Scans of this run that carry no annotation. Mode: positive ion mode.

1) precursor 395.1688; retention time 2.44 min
m/z & rel_int \\
102.0588 & 61 \\
139.0472 & 103 \\
152.0451 & 57 \\
156.1064 & 63 \\
179.0713 & 65 \\
193.0836 & 57 \\
209.0776 & 999 \\
210.0773 & 80 \\
211.0524 & 63 \\
241.1422 & 57 \\
306.1249 & 72 \\
314.1115 & 93 \\
321.1482 & 85 \\
324.1172 & 61 \\
357.1891 & 61 \\
362.6776 & 89 \\
363.1746 & 59 \\
375.1583 & 65 \\
376.1696 & 59 \\
379.1914 & 89 \\
393.1747 & 61 \\
393.2116 & 122 \\

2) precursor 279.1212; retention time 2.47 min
m/z & rel_int \\
120.0801 & 999 \\
121.0825 & 283 \\
123.0791 & 273 \\
125.0924 & 254 \\
131.1056 & 330 \\
132.1016 & 254 \\
141.0920 & 471 \\
151.0718 & 311 \\
153.0635 & 292 \\
169.1240 & 330 \\
173.0678 & 254 \\
187.1118 & 386 \\
189.1057 & 254 \\
207.1373 & 302 \\
227.1566 & 292 \\
231.0661 & 386 \\
233.1749 & 349 \\
234.1544 & 358 \\
243.1240 & 500 \\
261.1321 & 509 \\
263.0874 & 386 \\
269.1176 & 556 \\

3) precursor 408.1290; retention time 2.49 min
m/z & rel_int \\
97.0283 & 260 \\
106.0277 & 436 \\
124.0419 & 485 \\
153.0905 & 246 \\
193.0614 & 246 \\
202.0543 & 302 \\
203.0775 & 218 \\
207.0242 & 281 \\
219.0775 & 232 \\
220.0513 & 232 \\
233.0713 & 288 \\
237.1105 & 359 \\
250.0713 & 415 \\
268.0797 & 309 \\
277.0915 & 225 \\
278.1619 & 999 \\
296.0761 & 246 \\
349.1854 & 408 \\
379.1029 & 239 \\
394.6805 & 225 \\
406.1790 & 302 \\
408.1254 & 668 \\

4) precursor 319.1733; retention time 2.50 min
m/z & rel_int \\
93.0717 & 134 \\
106.0380 & 166 \\
111.0839 & 134 \\
119.0726 & 139 \\
153.0856 & 134 \\
163.1104 & 208 \\
174.1107 & 204 \\
178.0972 & 171 \\
182.0765 & 157 \\
194.0588 & 245 \\
201.1015 & 180 \\
207.0615 & 157 \\
215.0842 & 157 \\
219.1866 & 134 \\
223.1388 & 176 \\
239.0715 & 171 \\
262.1457 & 139 \\
281.1172 & 157 \\
302.2451 & 153 \\
303.1333 & 208 \\
311.0750 & 153 \\
319.1708 & 999 \\

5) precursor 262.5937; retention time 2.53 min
m/z & rel_int \\
95.0882 & 352 \\
98.0628 & 363 \\
98.9724 & 397 \\
119.0834 & 579 \\
130.0428 & 386 \\
145.0815 & 420 \\
149.1102 & 409 \\
170.1147 & 420 \\
172.0748 & 397 \\
185.1175 & 454 \\
197.0669 & 375 \\
199.1210 & 511 \\
211.1094 & 363 \\
216.1552 & 420 \\
219.0952 & 363 \\
227.1294 & 375 \\
236.0756 & 443 \\
242.0769 & 363 \\
251.0874 & 999 \\
253.0621 & 409 \\
254.7535 & 409 \\
260.0919 & 386 \\

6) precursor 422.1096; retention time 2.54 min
m/z & rel_int \\
124.0410 & 398 \\
145.0480 & 500 \\
171.0563 & 262 \\
189.0891 & 313 \\
189.1275 & 339 \\
193.0448 & 262 \\
197.1308 & 305 \\
225.1080 & 288 \\
229.0751 & 313 \\
236.1736 & 305 \\
242.0769 & 398 \\
247.0849 & 262 \\
255.1351 & 271 \\
268.0761 & 364 \\
280.1619 & 415 \\
343.1799 & 288 \\
383.2866 & 271 \\
402.1775 & 279 \\
405.2117 & 415 \\
408.8224 & 313 \\
415.1037 & 271 \\
422.1107 & 999 \\

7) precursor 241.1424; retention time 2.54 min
m/z & rel_int \\
101.0573 & 371 \\
125.0990 & 414 \\
127.0803 & 500 \\
137.0359 & 642 \\
149.0542 & 371 \\
149.0967 & 814 \\
157.0683 & 443 \\
161.1015 & 485 \\
167.0738 & 485 \\
167.1113 & 371 \\
183.1071 & 457 \\
189.0918 & 371 \\
189.1275 & 385 \\
193.1416 & 485 \\
197.1133 & 400 \\
202.1053 & 385 \\
207.1384 & 999 \\
211.1280 & 414 \\
219.0569 & 500 \\
221.0924 & 714 \\
233.0409 & 443 \\
237.0497 & 428 \\

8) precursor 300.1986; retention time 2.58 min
m/z & rel_int \\
102.0923 & 566 \\
119.0551 & 451 \\
123.1178 & 389 \\
130.0518 & 300 \\
131.0325 & 300 \\
143.1045 & 362 \\
149.0579 & 999 \\
155.0283 & 318 \\
173.0965 & 583 \\
177.0939 & 292 \\
187.0762 & 424 \\
193.1387 & 804 \\
202.1141 & 362 \\
203.0697 & 760 \\
213.1433 & 380 \\
219.1511 & 300 \\
239.1329 & 327 \\
241.0801 & 398 \\
245.1174 & 699 \\
284.2006 & 318 \\
292.1585 & 327 \\
300.1966 & 663 \\

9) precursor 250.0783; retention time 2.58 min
m/z & rel_int \\
97.0243 & 265 \\
97.1204 & 310 \\
107.0472 & 645 \\
110.9726 & 248 \\
115.0435 & 318 \\
121.0648 & 265 \\
151.0741 & 265 \\
158.0281 & 256 \\
158.9934 & 256 \\
170.9952 & 292 \\
171.0822 & 265 \\
178.0758 & 265 \\
184.0568 & 248 \\
185.0388 & 504 \\
191.1016 & 283 \\
193.0640 & 283 \\
201.0063 & 371 \\
219.0227 & 310 \\
231.0287 & 327 \\
241.0739 & 256 \\
247.0692 & 318 \\
250.0782 & 999 \\

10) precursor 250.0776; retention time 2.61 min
m/z & rel_int \\
107.0842 & 491 \\
115.0434 & 559 \\
125.0989 & 390 \\
141.1599 & 491 \\
159.0786 & 559 \\
167.0324 & 610 \\
169.1225 & 372 \\
171.1003 & 406 \\
185.1145 & 406 \\
186.1184 & 406 \\
191.1042 & 457 \\
201.0136 & 796 \\
203.1278 & 694 \\
206.0852 & 474 \\
207.1386 & 406 \\
210.1041 & 457 \\
223.0537 & 474 \\
228.0664 & 390 \\
231.0990 & 406 \\
233.1105 & 474 \\
241.0737 & 372 \\
250.0785 & 999 \\

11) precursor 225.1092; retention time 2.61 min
m/z & rel_int \\
93.0696 & 918 \\
101.0471 & 837 \\
107.0883 & 783 \\
109.1029 & 972 \\
109.1195 & 864 \\
113.0221 & 891 \\
113.0740 & 891 \\
114.0927 & 810 \\
123.0735 & 972 \\
127.0753 & 999 \\
127.1115 & 810 \\
129.0973 & 783 \\
131.0871 & 918 \\
133.1058 & 810 \\
145.1029 & 729 \\
149.0929 & 729 \\
164.0704 & 756 \\
173.1319 & 783 \\
181.0974 & 972 \\
182.1234 & 837 \\
191.1290 & 756 \\
207.1367 & 756 \\

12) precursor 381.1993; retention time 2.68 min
m/z & rel_int \\
101.0632 & 301 \\
106.0502 & 262 \\
110.0724 & 246 \\
123.0449 & 246 \\
133.0623 & 246 \\
180.0906 & 579 \\
190.1146 & 246 \\
205.0717 & 428 \\
207.0994 & 262 \\
209.1010 & 254 \\
229.0723 & 246 \\
231.0629 & 270 \\
241.1512 & 317 \\
242.1140 & 301 \\
299.0991 & 278 \\
321.1229 & 285 \\
327.1715 & 262 \\
333.1384 & 293 \\
345.1779 & 270 \\
362.1502 & 285 \\
363.1874 & 412 \\
381.1995 & 999 \\

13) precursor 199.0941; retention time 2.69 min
m/z & rel_int \\
95.0358 & 68 \\
109.0612 & 87 \\
147.0817 & 81 \\
158.1032 & 110 \\
163.1077 & 55 \\
165.0889 & 84 \\
180.1120 & 58 \\
181.0936 & 100 \\
181.1163 & 103 \\
183.1043 & 81 \\
199.0942 & 999 \\

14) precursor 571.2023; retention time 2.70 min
m/z & rel_int \\
145.0599 & 184 \\
161.0592 & 160 \\
174.0725 & 165 \\
177.0939 & 194 \\
181.0502 & 999 \\
195.0949 & 179 \\
199.0587 & 170 \\
201.1099 & 170 \\
203.0718 & 165 \\
214.0806 & 199 \\
227.0663 & 184 \\
267.1551 & 310 \\
268.1628 & 223 \\
299.1405 & 276 \\
320.1067 & 194 \\
325.1624 & 204 \\
327.1760 & 330 \\
343.0506 & 165 \\
343.1012 & 267 \\
409.2210 & 204 \\
477.1992 & 165 \\
485.8473 & 170 \\

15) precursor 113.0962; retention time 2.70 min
m/z & rel_int \\
95.0839 & 999 \\
113.0954 & 749 \\

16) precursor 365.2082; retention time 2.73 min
m/z & rel_int \\
117.0903 & 284 \\
128.1151 & 284 \\
139.0491 & 275 \\
157.0833 & 330 \\
165.1309 & 293 \\
190.1010 & 330 \\
199.1415 & 467 \\
202.1109 & 284 \\
209.0925 & 339 \\
244.0640 & 339 \\
251.1270 & 358 \\
251.1996 & 275 \\
254.1340 & 293 \\
262.1457 & 284 \\
277.1180 & 422 \\
285.1315 & 330 \\
286.2322 & 293 \\
327.1789 & 302 \\
327.2185 & 266 \\
363.1440 & 302 \\
363.1972 & 266 \\
365.2033 & 999 \\

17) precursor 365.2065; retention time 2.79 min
m/z & rel_int \\
109.0655 & 113 \\
109.1342 & 132 \\
119.0855 & 124 \\
139.0339 & 140 \\
139.0495 & 202 \\
143.1140 & 113 \\
163.0721 & 148 \\
181.0486 & 109 \\
195.0948 & 132 \\
201.0562 & 120 \\
207.1043 & 132 \\
227.1082 & 140 \\
232.1387 & 136 \\
266.0713 & 117 \\
288.1591 & 159 \\
303.1249 & 109 \\
311.1977 & 109 \\
323.1495 & 109 \\
339.0492 & 152 \\
347.1955 & 249 \\
349.1663 & 109 \\
365.2064 & 999 \\

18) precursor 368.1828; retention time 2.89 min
m/z & rel_int \\
115.0798 & 131 \\
123.0825 & 127 \\
137.0964 & 143 \\
141.0678 & 131 \\
165.0873 & 176 \\
175.1198 & 147 \\
191.1491 & 258 \\
205.1145 & 131 \\
209.1557 & 246 \\
218.1270 & 192 \\
236.1387 & 999 \\
236.1785 & 156 \\
237.1371 & 176 \\
243.1532 & 143 \\
311.1116 & 201 \\
333.1711 & 143 \\
348.1975 & 160 \\
349.1714 & 376 \\
358.1592 & 151 \\
366.1793 & 209 \\
366.2081 & 463 \\
368.1833 & 450 \\

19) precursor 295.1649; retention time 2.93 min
m/z & rel_int \\
79.0659 & 142 \\
99.0433 & 111 \\
99.0849 & 149 \\
107.0471 & 122 \\
133.0645 & 234 \\
139.0504 & 203 \\
139.1089 & 107 \\
142.0320 & 134 \\
157.1180 & 122 \\
170.0859 & 165 \\
175.0959 & 115 \\
177.0620 & 115 \\
181.0505 & 161 \\
190.1062 & 161 \\
197.0886 & 130 \\
211.0491 & 107 \\
230.1161 & 103 \\
235.0575 & 149 \\
261.1757 & 119 \\
264.2518 & 126 \\
285.9118 & 149 \\
295.1612 & 999 \\

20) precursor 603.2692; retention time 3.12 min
m/z & rel_int \\
183.1017 & 24 \\
209.0479 & 51 \\
227.0586 & 270 \\
245.0698 & 215 \\
246.0690 & 30 \\
263.0810 & 250 \\
264.0807 & 27 \\
265.1060 & 27 \\
415.1653 & 999 \\
416.1682 & 133 \\
417.1732 & 47 \\
419.1588 & 26 \\
433.1755 & 68 \\
434.1744 & 23 \\
600.3060 & 39 \\
601.3058 & 26 \\

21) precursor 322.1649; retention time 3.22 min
m/z & rel_int \\
103.0757 & 275 \\
113.0586 & 178 \\
119.0835 & 92 \\
133.0851 & 186 \\
151.0816 & 108 \\
161.0618 & 89 \\
166.0946 & 113 \\
168.0767 & 94 \\
173.0939 & 94 \\
174.0647 & 86 \\
212.1010 & 129 \\
230.1316 & 118 \\
233.0665 & 194 \\
240.1134 & 100 \\
249.1156 & 113 \\
251.0860 & 108 \\
291.1185 & 97 \\
300.1496 & 178 \\
301.1555 & 175 \\
307.1764 & 105 \\
314.1842 & 272 \\
322.1670 & 999 \\

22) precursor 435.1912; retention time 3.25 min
m/z & rel_int \\
107.0482 & 230 \\
117.0968 & 61 \\
121.0409 & 97 \\
139.0495 & 225 \\
163.0366 & 59 \\
167.0706 & 61 \\
168.0716 & 64 \\
219.0973 & 57 \\
226.7814 & 61 \\
233.0739 & 57 \\
235.0936 & 101 \\
245.1366 & 77 \\
256.0457 & 86 \\
265.1303 & 61 \\
299.1613 & 59 \\
325.1541 & 66 \\
334.0844 & 63 \\
351.1315 & 114 \\
379.1340 & 72 \\
394.2021 & 66 \\
433.2322 & 74 \\
435.1941 & 999 \\

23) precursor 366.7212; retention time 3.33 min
m/z & rel_int \\
89.0609 & 489 \\
90.0628 & 149 \\
103.0756 & 999 \\
133.0855 & 439 \\
134.0895 & 141 \\
147.1021 & 229 \\
173.0929 & 146 \\
175.0947 & 181 \\
177.1122 & 276 \\
189.0460 & 242 \\
195.1097 & 210 \\
210.1149 & 154 \\
221.1425 & 144 \\
232.1290 & 136 \\
233.0692 & 205 \\
240.1136 & 149 \\
251.1321 & 146 \\
283.1701 & 183 \\
349.2007 & 388 \\
358.2075 & 513 \\
358.7068 & 213 \\
365.1954 & 332 \\

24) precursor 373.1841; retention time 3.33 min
m/z & rel_int \\
107.0926 & 140 \\
125.0968 & 174 \\
131.0781 & 159 \\
160.0492 & 150 \\
165.0874 & 154 \\
166.1048 & 145 \\
179.0713 & 164 \\
181.0557 & 232 \\
182.0567 & 159 \\
195.1145 & 169 \\
198.0995 & 159 \\
220.0129 & 140 \\
227.0964 & 188 \\
231.0993 & 159 \\
249.1962 & 140 \\
250.1245 & 145 \\
259.1396 & 164 \\
313.1402 & 145 \\
319.2238 & 212 \\
341.2006 & 135 \\
371.1677 & 203 \\
373.1843 & 999 \\

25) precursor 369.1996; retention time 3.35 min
m/z & rel_int \\
89.0594 & 183 \\
99.0392 & 80 \\
117.0943 & 78 \\
125.0994 & 98 \\
148.1047 & 85 \\
161.0957 & 116 \\
207.0955 & 154 \\
209.1380 & 98 \\
241.0765 & 78 \\
251.1274 & 228 \\
251.1679 & 87 \\
289.1363 & 78 \\
293.1323 & 118 \\
294.1492 & 130 \\
309.1694 & 130 \\
310.1756 & 105 \\
331.1089 & 78 \\
349.1990 & 163 \\
350.2043 & 80 \\
358.7052 & 110 \\
367.2080 & 999 \\
369.2007 & 742 \\

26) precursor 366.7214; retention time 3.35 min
m/z & rel_int \\
89.0593 & 322 \\
103.0748 & 173 \\
133.0862 & 310 \\
137.0495 & 157 \\
139.1088 & 149 \\
144.0764 & 286 \\
147.1013 & 145 \\
149.0612 & 157 \\
151.0822 & 213 \\
159.1161 & 157 \\
177.1123 & 234 \\
181.0818 & 165 \\
210.1150 & 161 \\
215.0704 & 157 \\
233.0664 & 169 \\
251.1224 & 999 \\
309.1681 & 270 \\
319.1198 & 169 \\
344.1752 & 161 \\
349.2053 & 286 \\
365.1678 & 447 \\
365.1950 & 520 \\

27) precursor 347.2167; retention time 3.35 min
m/z & rel_int \\
89.0594 & 925 \\
93.0695 & 337 \\
95.0880 & 368 \\
103.0743 & 999 \\
106.1033 & 358 \\
108.0880 & 431 \\
112.9616 & 326 \\
123.0402 & 379 \\
133.0845 & 873 \\
142.0959 & 431 \\
146.0591 & 410 \\
151.0958 & 347 \\
177.1151 & 757 \\
178.0728 & 326 \\
204.0914 & 326 \\
251.2021 & 347 \\
276.1070 & 400 \\
293.2148 & 442 \\
307.1626 & 326 \\
317.1236 & 368 \\
328.2451 & 410 \\
329.1913 & 558 \\

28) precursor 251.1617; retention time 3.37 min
m/z & rel_int \\
97.0675 & 129 \\
105.0712 & 93 \\
109.0323 & 111 \\
110.9769 & 86 \\
117.0882 & 111 \\
119.0921 & 111 \\
121.0933 & 97 \\
123.0118 & 100 \\
127.1117 & 75 \\
153.0954 & 82 \\
163.1128 & 100 \\
175.1225 & 111 \\
178.0095 & 68 \\
187.1252 & 100 \\
195.1088 & 82 \\
198.0994 & 90 \\
217.0688 & 82 \\
231.1386 & 72 \\
233.1491 & 107 \\
234.1305 & 82 \\
235.1707 & 115 \\
251.1614 & 999 \\

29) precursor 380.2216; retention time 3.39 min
m/z & rel_int \\
89.0605 & 534 \\
103.0764 & 999 \\
104.0800 & 88 \\
107.0712 & 84 \\
117.0919 & 147 \\
124.0800 & 94 \\
131.0701 & 88 \\
133.0867 & 811 \\
134.0908 & 94 \\
147.1023 & 338 \\
151.0827 & 131 \\
173.1008 & 117 \\
177.1123 & 594 \\
188.1007 & 118 \\
199.1253 & 134 \\
210.1151 & 94 \\
217.1228 & 93 \\
221.1377 & 224 \\
239.1447 & 190 \\
265.1628 & 96 \\
283.1762 & 142 \\
380.2175 & 99 \\

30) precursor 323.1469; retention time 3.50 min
m/z & rel_int \\
83.0824 & 233 \\
106.0606 & 190 \\
107.0782 & 233 \\
109.0639 & 299 \\
159.1174 & 219 \\
163.0952 & 233 \\
175.1147 & 306 \\
179.0687 & 233 \\
193.0820 & 190 \\
231.1376 & 262 \\
239.1148 & 190 \\
261.1505 & 233 \\
264.1456 & 211 \\
265.1434 & 190 \\
270.0976 & 219 \\
271.1666 & 204 \\
296.0969 & 211 \\
303.1254 & 211 \\
305.1486 & 270 \\
306.1718 & 248 \\
321.2304 & 219 \\
323.1514 & 999 \\

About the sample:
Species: Homo sapiens
Instrument: maXis
Study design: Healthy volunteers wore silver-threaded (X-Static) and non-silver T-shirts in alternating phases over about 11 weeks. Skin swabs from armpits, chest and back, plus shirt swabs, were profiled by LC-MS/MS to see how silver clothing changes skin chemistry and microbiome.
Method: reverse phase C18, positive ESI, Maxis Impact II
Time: Week 8
Material: skin swab, chest
Clinical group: healthy
Project: Lululemon clothes study
Keywords: clothes, beauty
